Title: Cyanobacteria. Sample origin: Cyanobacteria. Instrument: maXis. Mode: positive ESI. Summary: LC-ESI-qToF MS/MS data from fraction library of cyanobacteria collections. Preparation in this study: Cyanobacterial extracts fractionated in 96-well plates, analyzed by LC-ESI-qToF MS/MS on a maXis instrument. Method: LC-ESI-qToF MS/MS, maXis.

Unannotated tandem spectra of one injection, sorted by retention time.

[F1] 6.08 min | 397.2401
strong (>30%): 133.0951 147.0865 149.1285 191.1007 195.0194 200.0434 200.0743 223.1059 227.1075 241.1395 249.1482 253.0908 258.1568 268.9388 271.1531 273.1560 275.1135 279.1426 287.3291 297.1930 312.1833 316.1875 317.2094 318.2122 345.1904 369.1945 370.1909 377.2188

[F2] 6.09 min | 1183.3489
strong (>30%): 397.2333 398.2362 727.1565 807.0852 809.0849
medium (5-30%): 338.1708 339.1854 393.2232 394.2238 396.1952 397.2723 399.2204 400.2149 401.2257 401.2697 403.2918 404.2637 539.2208 547.0883 599.2448 608.1326 629.2979 643.5427 667.1350 668.1436 728.1654 730.1476 885.4142

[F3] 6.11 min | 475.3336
strong (>30%): 313.2722
medium (5-30%): 97.0265 98.0258 145.0521 162.1139 184.0677 197.0648 201.0814 212.1100 219.0839 236.1444 239.2333 240.2402 247.1415 258.1536 266.0902 314.2741 322.1684 353.2129 355.2808 383.3006 398.3188 432.2406 439.2997 442.2750 456.3703 457.3187 469.1594

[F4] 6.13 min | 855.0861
strong (>30%): 235.1461 239.1385 295.1656 313.1775 515.3184 539.2273 607.1012 727.1606 728.1611
medium (5-30%): 167.0660 194.1060 221.1293 236.1522 255.1372 277.1612 278.1633 279.1664 313.2702 355.1863 356.1966 405.0821 419.1776 423.0804 479.2016 507.2462 543.1326 667.1386 853.4539

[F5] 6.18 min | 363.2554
strong (>30%): 361.2325
medium (5-30%): 104.9995 157.1102 158.9642 181.1148 208.1010 226.9546 229.0720 238.1478 239.1994 245.1868 249.1734 266.9580 277.2272 288.1631 290.1905 307.1015 316.6692 319.0324 322.1668 341.1569 343.2334 343.2814 344.2372 346.1490 353.1346 360.2592 361.1942

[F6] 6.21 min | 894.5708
strong (>30%): 173.0808 199.1099 205.1285 231.1023 236.0942 287.0424 297.1416 360.1786 370.2046 401.2304 412.2547 418.6890 441.1541 497.1567 515.3167 536.3700 539.2236 539.3077 602.2485 665.5197 667.1248 691.4473 749.4219 767.8724 807.0334 855.0698 856.0645 857.0760

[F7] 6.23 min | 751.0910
strong (>30%): 669.1523 749.0797
medium (5-30%): 175.1117 223.1436 241.1574 365.0742 425.0921 485.1196 549.1077 609.1291 670.1503 671.1481
weak (<5%): 207.1137 221.1291 237.1635 256.1427 279.1723 298.1904 378.2167 426.0994 443.1082 481.2203 489.0837 541.2312 551.1041 610.1396 628.1373 672.1650

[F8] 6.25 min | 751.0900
strong (>30%): 669.1526 749.0764
medium (5-30%): 175.1124 211.1094 223.1526 224.1522 237.1589 265.1552 287.1740 297.1811 318.2259 339.2332 407.0843 515.3121 561.7051 609.1301 647.2847 670.1537 671.1484
weak (<5%): 220.1311 241.1577 247.1523 339.1745 354.2313 393.1954 407.2748 583.2966 710.3945

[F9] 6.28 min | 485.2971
strong (>30%): 109.1035 150.1169 151.1478 206.1559 210.1531 230.1531 254.1367 313.0489 313.2666 332.3906 365.1459 371.1541 395.6974 403.2440 404.2436 411.2235 419.1775 424.1974 430.7605 442.1906 448.2810 459.3772 470.7127 477.7648 482.8053 483.1774 483.2610 483.2939

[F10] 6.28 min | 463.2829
strong (>30%): 109.1035 135.0494 147.0720 165.0951 184.9437 189.1493 235.1379 237.0431 237.1627 247.1259 260.1176 280.2376 298.1613 327.1965 354.3323 361.1991 369.0718 386.2992 397.1071 399.1972 415.2626 418.1311 419.1696 424.2242 424.2665 432.8326 439.8381 461.2831

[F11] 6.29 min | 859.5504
strong (>30%): 859.5404
medium (5-30%): 121.0981 166.1248 173.1601 177.1615 187.0774 198.1353 223.1148 254.1684 278.8533 294.0548 297.1826 470.1990 494.8603 498.2303 515.3140 516.3292 541.2195 565.1111 595.2836 610.1281 663.8773 684.9866 755.4907 756.4319 814.5367 857.3788 857.4561

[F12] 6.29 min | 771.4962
strong (>30%): 771.4857
medium (5-30%): 124.9948 186.0769 234.1196 257.1408 295.1412 314.2827 334.8700 370.0551 420.2419 434.2748 475.3272 480.2630 497.3185 497.7202 515.3196 516.3168 523.3434 537.3000 553.5128 575.2437 585.2786 657.2731 693.3520 693.4935 725.4116 768.3741 769.3344

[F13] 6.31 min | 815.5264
strong (>30%): 121.0587 169.1010 178.9915 189.0070 200.0349 208.1009 220.1133 223.1594 231.1445 233.0275 270.1641 282.0699 331.2159 334.2074 355.2170 363.2029 363.2522 371.1667 401.0406 417.2402 418.7010 419.1818 436.1724 439.1454 515.3112 516.3116 573.3215 656.6273

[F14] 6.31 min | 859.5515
strong (>30%): 136.9271 181.1040 188.0524 198.1364 242.0795 250.1860 293.1408 341.2044 341.3441 371.1561 435.2833 456.9360 495.3430 496.9390 511.0681 515.3152 516.3173 526.2935 589.2100 616.9068 695.3932 742.8952 755.4613 787.4744 788.4901 793.7665 857.0276 857.3668

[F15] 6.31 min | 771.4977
strong (>30%): 120.0817 123.1127 152.1134 180.9567 186.1420 245.1399 249.1450 288.1595 329.2014 371.1603 381.0516 385.2338 395.2368 404.2156 419.1859 419.2307 515.3602 523.7988 557.3687 582.3113 585.3315 601.1545 620.4069 644.3507 694.8989 713.8785 764.1317 768.3630

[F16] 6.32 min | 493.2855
strong (>30%): 239.2343 313.2715 331.2826
medium (5-30%): 95.0837 109.0989 240.2424 257.2415 314.2745 332.2816 490.3235
weak (<5%): 73.0077 126.0563 129.1025 131.1071 158.9958 178.1802 199.0452 221.0356 259.1234 333.2897 381.0749 398.2433 438.2074 453.3395 473.2553 490.8112 491.2063 491.2895

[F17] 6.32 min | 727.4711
strong (>30%): 95.0572 107.0838 129.0731 145.1092 209.0178 222.1318 235.1470 238.1722 280.1777 351.2481 363.1005 365.0712 406.2229 443.1293 461.6880 477.7865 484.9987 503.0005 519.3033 545.1207 563.2673 567.0480 667.0812 667.1379 713.3256 724.3398 725.3525 725.4434

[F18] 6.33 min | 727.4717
strong (>30%): 132.1005 135.0773 192.9874 195.1113 207.1232 224.1484 237.1261 238.1693 274.0320 276.2340 289.1540 303.0688 347.0941 357.6562 379.1157 386.2252 390.2647 395.2703 431.2939 441.7524 466.2672 486.9952 512.3018 531.2930 585.8571 591.3329 659.6998 724.3351

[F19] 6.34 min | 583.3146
strong (>30%): 515.3174
medium (5-30%): 141.0688 150.0829 155.0290 179.1408 186.0961 195.0612 203.1056 237.0464 239.9943 245.1463 281.1116 313.2922 369.0492 372.1835 387.2530 390.7091 391.2640 397.2395 435.2297 442.0118 481.1472 483.0832 516.3206 517.3293 539.2745 572.2074 581.2886

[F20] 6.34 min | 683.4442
strong (>30%): 116.0636 153.0481 154.1258 164.0305 174.0493 188.9525 265.0882 291.0355 313.2682 368.9230 401.1685 403.6600 421.6798 425.3130 438.2564 438.7497 450.5346 498.1737 506.7129 512.3063 512.7975 512.8335 525.2535 528.5018 544.2525 551.3941 566.2430 680.4731

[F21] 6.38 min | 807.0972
strong (>30%): 727.1558 728.1569
medium (5-30%): 236.1156 236.1523 240.1471 253.1586 257.1541 271.1661 281.1555 295.1645 313.1774 371.1855 409.1691 470.0005 483.0981 515.3173 516.3248 539.2165 563.8438 564.7942 574.6520 599.2372 607.1079 667.1368 668.1639 681.1840 765.0908 766.0873

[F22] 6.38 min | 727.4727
strong (>30%): 175.0721 221.1244 223.1475 237.1749 239.0546 251.1471 275.1498 287.1603 296.0823 301.1762 305.0803 331.1725 363.0550 363.2484 364.1682 391.2284 395.2700 397.1598 419.1288 424.2829 458.2091 477.7751 548.3785 631.0465 643.3659 648.4365 649.4333 667.1172

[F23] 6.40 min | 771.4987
strong (>30%): 215.0636 227.2065 279.1526 319.1368 345.1794 361.2332 367.3036 402.1855 419.2593 431.7195 457.2128 479.2572 487.1028 515.3203 522.2923 524.2758 527.3444 537.2910 666.2643 696.2823 696.8787 743.9320 753.3862 767.5392 768.4432 768.4905 768.5512 768.8213

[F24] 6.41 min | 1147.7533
strong (>30%): 359.2181 361.2340 362.2366 363.2440 515.3168
medium (5-30%): 134.9985 169.0881 220.1016 223.1268 302.1754 346.2489 349.3037 357.2044 364.2484 411.2288 453.1998 512.3099 513.3066 516.3176 607.1232 643.4318 658.4016 660.3590 667.1277 727.1552 810.0822 1031.0406 1132.7290

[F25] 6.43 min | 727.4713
strong (>30%): 157.0629 181.0989 213.1649 223.1514 236.1465 237.1293 279.1662 375.2137 383.2488 423.2878 430.2449 443.0839 447.0435 467.7729 484.7900 486.7915 487.0032 489.0073 561.8515 593.8431 630.0278 641.3326 661.2142 669.1658 691.3995 724.4908 725.1393 725.4031

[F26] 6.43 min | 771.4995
strong (>30%): 134.0660 161.0920 181.1257 184.0842 195.0085 288.2005 290.9983 306.1398 324.2263 363.2376 390.2688 391.2131 398.1725 439.1544 452.0443 472.2260 484.7867 505.2581 515.3165 577.5191 607.3544 615.7515 655.3823 690.0761 692.3734 725.1929 751.5089 768.4720

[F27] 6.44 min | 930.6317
strong (>30%): 270.2036 331.2002 430.2654 501.3519 600.4205 727.5202 728.5257
medium (5-30%): 100.1097 155.1027 156.1024 187.1329 206.1511 210.1443 227.1748 238.1792 315.2314 332.2071 431.2777 437.2990 438.3013 469.3266 470.3290 508.3719 515.3126 536.3697 568.3867 601.4269 729.5244

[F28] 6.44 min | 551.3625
strong (>30%): 551.3547
medium (5-30%): 156.0692 179.1808 186.0869 196.0829 210.0784 224.7682 229.1008 244.1472 251.1191 295.2305 306.6764 354.7301 366.1339 389.9818 406.1112 438.4748 450.3321 480.2572 485.0847 493.2020 496.2710 518.7769 522.3201 526.7853 527.2765 540.8453 549.8438

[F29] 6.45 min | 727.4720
strong (>30%): 164.1276 171.0637 214.1172 287.1474 359.2128 405.1964 421.2921 437.2589 469.2595 484.7853 485.2823 485.7905 501.3646 563.1976
medium (5-30%): 201.0189 243.1217 262.1702 273.1236 380.2641 401.2128 413.1610 441.3304 483.3069 485.0061 690.9969 702.3497 723.5077 724.2180

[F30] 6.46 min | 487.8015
strong (>30%): 484.7852 485.2862 485.7866
medium (5-30%): 210.1492 211.1477 305.6869 306.1879 307.1961 310.6910 355.1791 376.6939 383.1529 386.2465 432.2527 486.2882
weak (<5%): 100.1092 258.1637 270.1689 272.1311 290.1808 319.1964 329.2309 348.1855 352.2284 384.1621 405.2083 442.1878 481.0298
